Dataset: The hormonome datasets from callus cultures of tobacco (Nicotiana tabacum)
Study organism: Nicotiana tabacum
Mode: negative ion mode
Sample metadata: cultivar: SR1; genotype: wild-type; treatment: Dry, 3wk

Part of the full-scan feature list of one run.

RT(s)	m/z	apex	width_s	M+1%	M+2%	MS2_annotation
512	140.986	3.2e4	4	-	-
512	137.030	1.5e3	8	-	-
514	140.986	3.9e4	2	-	-
515	137.024	2.0e5	9	-	-
516	140.986	4.2e4	3	-	-
516	141.092	1.8e4	7	-	-
518	137.030	1.4e3	3	-	-
518	137.044	7.5e2	2	-	-
518	136.999	1.1e3	8	-	-
518	137.019	1.1e3	3	-	-
520	141.056	1.3e4	5	-	-
520	137.019	1.3e3	3	-	-
524	347.089	9.7e3	5	-	-
524	349.069	2.3e3	6	-	-
526	347.147	8.8e3	5	-	-
528	349.187	5.4e5	5	-	-
531	349.057	3.3e4	8	-	-
532	347.102	2.5e5	5	-	-
533	349.151	2.9e5	8	-	-
534	347.172	6.7e5	11	-	-
536	349.105	1.0e4	14	-	-
537	349.070	2.7e3	5	-	-
538	347.125	1.5e5	5	-	-
540	347.102	3.2e5	5	-	-
541	349.209	4.4e3	4	-	-
542	349.163	1.9e6	6	-	-
544	347.162	6.2e4	9	-	-
544	347.115	5.8e4	12	-	-
546	349.209	2.7e3	2	-	-
546	349.223	2.7e3	6	-	-
547	347.091	3.9e3	6	-	-
549	347.007	1.6e3	3	-	-
551	347.041	1.7e3	5	-	-
552	349.094	1.3e6	5	-	-
553	349.187	1.2e6	6	-	-
554	347.054	1.8e3	2	-	-
561	349.057	2.6e3	2	-	-
563	349.131	1.1e5	6	-	-
564	347.126	4.4e6	5	-	-
564	349.141	1.5e4	7	-	-
567	346.995	8.1e4	48	-	-
569	347.115	2.8e5	4	-	-
571	179.108	1.9e3	16	-	-
577	179.088	2.9e4	7	-	-
579	178.978	3.1e4	12	-	-
580	179.046	1.4e3	13	-	-
582	179.119	1.3e4	5	-	-
585	179.046	9.7e2	2	-	-
585	174.049	2.3e3	11	-	-
588	179.002	9.0e2	3	-	-
589	179.020	9.3e2	2	-	-
590	174.085	1.3e5	6	-	-
591	174.122	3.7e3	6	-	-
592	179.083	7.6e2	2	-	-
593	179.014	4.4e4	13	-	-
596	174.096	1.0e3	8	-	-
597	179.046	1.3e3	14	-	-
597	178.999	5.2e3	119	-	-
598	173.986	1.6e3	6	-	-
599	178.978	3.6e4	37	-	-
601	178.994	3.3e3	119	-	-
602	179.083	6.5e2	4	-	-
604	179.035	2.1e5	10	-	-
606	179.048	8.2e4	7	-	-
608	174.041	2.3e3	24	-	-
612	179.002	6.0e3	6	-	-
612	179.010	9.7e3	25	-	-
616	179.083	2.2e3	12	-	-
617	174.097	2.4e3	9	-	-
617	179.119	1.0e4	6	-	-
622	174.049	2.0e3	5	-	-
623	173.987	1.7e3	6	-	-
623	174.122	6.1e3	6	-	-
624	179.002	1.4e3	5	-	-
625	178.949	7.5e2	3	-	-
626	179.071	4.3e4	10	-	-
627	179.060	7.1e3	7	-	-
627	179.063	5.9e3	6	-	-
631	174.064	8.0e2	3	-	-
635	174.028	2.7e3	9	-	-
635	179.087	3.4e5	8	-	-
638	174.085	4.4e4	9	-	-
640	174.110	1.2e3	5	-	-
641	179.056	9.4e3	21	-	-
642	174.056	2.1e4	7	-	-
643	179.108	1.9e3	9	-	-
644	174.122	1.9e3	10	-	-
654	178.978	1.4e4	6	-	-
658	174.110	1.3e3	5	-	-
663	174.020	3.6e3	24	-	-
664	174.056	1.4e4	17	-	-	C10H8NO2-
666	174.085	2.9e4	10	-	-
668	174.077	5.2e3	8	-	-
670	178.978	2.7e4	24	-	-
672	179.071	5.1e5	8	-	-
675	179.108	2.7e3	11	-	-
676	179.082	1.1e3	3	-	-
678	174.122	1.7e4	12	-	-
682	179.035	7.8e5	8	-	-
684	179.027	4.3e3	3	-	-
685	179.056	7.6e3	27	-	-
685	179.045	3.2e3	3	-	-
686	179.045	2.1e3	2	-	-
691	263.077	2.6e4	9	-	-
691	263.150	4.3e3	4	-	-
692	269.077	9.7e4	3	-	-
693	269.103	6.3e4	6	-	-
695	263.069	1.8e3	2	-	-
696	263.056	9.0e3	17	-	-
700	269.212	5.7e3	179	-	-
702	263.104	5.4e3	7	-	-
702	263.035	3.2e3	24	-	-
703	269.088	4.4e3	16	-	-
704	263.041	2.1e3	18	-	-
705	263.069	2.1e3	14	-	-
705	269.046	2.0e3	12	-	-
707	263.140	2.0e3	10	-	-
707	269.076	4.4e3	5	-	-
708	269.151	2.4e3	4	-	-
715	269.139	1.8e5	8	-	-
717	269.249	1.4e3	6	-	-
717	263.112	6.1e3	8	-	-
719	263.041	1.5e3	2	-	-
721	269.077	1.1e5	5	-	-
722	263.150	1.2e4	23	-	-
726	263.035	2.7e3	5	-	-
726	263.069	1.8e3	13	-	-
727	269.093	1.4e4	5	-	-
728	269.116	3.5e3	6	-	-
728	263.129	1.2e5	6	-	-
731	269.103	1.8e5	10	-	-
734	269.249	1.3e3	5	-	-
736	269.176	1.7e4	6	-	-
736	269.088	5.1e3	11	-	-
738	269.123	4.0e3	7	-	-
739	263.150	8.7e5	5	-	-
741	269.139	1.8e5	11	-	-
742	269.093	3.7e4	6	-	-
743	263.041	2.5e3	10	-	-
744	269.159	6.0e3	5	-	-
745	263.069	1.6e3	7	-	-
746	269.046	4.8e3	9	-	-
747	263.104	4.5e3	9	-	-
747	263.140	1.1e3	3	-	-
748	263.069	1.4e3	4	-	-
749	269.150	5.6e3	6	-	-
749	269.067	3.1e3	18	-	-
749	269.006	1.2e3	2	-	-
750	263.165	2.9e3	6	-	-
751	269.059	2.2e3	6	-	-
751	269.082	1.7e3	3	-	-
752	269.114	1.7e3	5	-	-
752	262.976	2.6e3	29	-	-
752	263.069	1.1e3	3	-	-
755	263.092	5.6e4	6	-	-
756	269.249	1.4e3	2	-	-
758	263.077	5.9e4	8	-	-
759	269.078	4.2e3	6	-	-
760	269.059	2.3e3	7	-	-
761	263.069	3.7e3	6	-	-
765	269.103	4.9e4	8	-	-
765	269.150	7.7e3	10	-	-
768	263.035	1.5e3	3	-	-
768	262.976	1.4e3	7	-	-
772	263.129	3.6e4	5	-	-
774	269.176	1.5e4	10	-	-
776	263.077	6.1e4	6	-	-
777	269.130	6.5e4	5	-	-
778	263.165	3.5e4	5	-	-
782	269.067	2.8e3	8	-	-
782	269.249	1.4e3	7	-	-
784	269.166	8.9e5	5	-	-
785	263.035	1.1e3	2	-	-
786	269.130	1.5e3	3	-	-
787	263.129	6.9e5	5	-	-
787	269.078	3.1e3	5	-	-
787	269.119	3.0e3	6	-	-
788	269.025	3.2e3	9	-	-
788	269.046	2.9e3	6	-	-
789	263.041	3.4e3	10	-	-
790	263.025	3.9e3	5	-	-
791	269.139	2.1e5	14	-	-
791	263.105	5.9e3	14	-	-
792	262.976	1.2e3	5	-	-
793	269.082	1.6e3	6	-	-
794	263.165	2.6e3	9	-	-
794	269.067	3.0e3	15	-	-
795	263.035	2.7e3	5	-	-
797	268.999	4.1e4	7	-	-
797	269.248	1.3e3	3	-	-
799	269.082	1.4e3	3	-	-
800	269.123	2.4e3	7	-	-
802	269.114	5.8e3	8	-	-
804	269.159	1.4e4	7	-	-
804	263.069	2.2e3	23	-	-
805	269.176	2.4e4	7	-	-
808	263.140	1.3e3	4	-	-
810	269.006	1.4e3	2	-	-
810	263.041	2.3e3	16	-	-
811	268.999	2.0e4	7	-	-
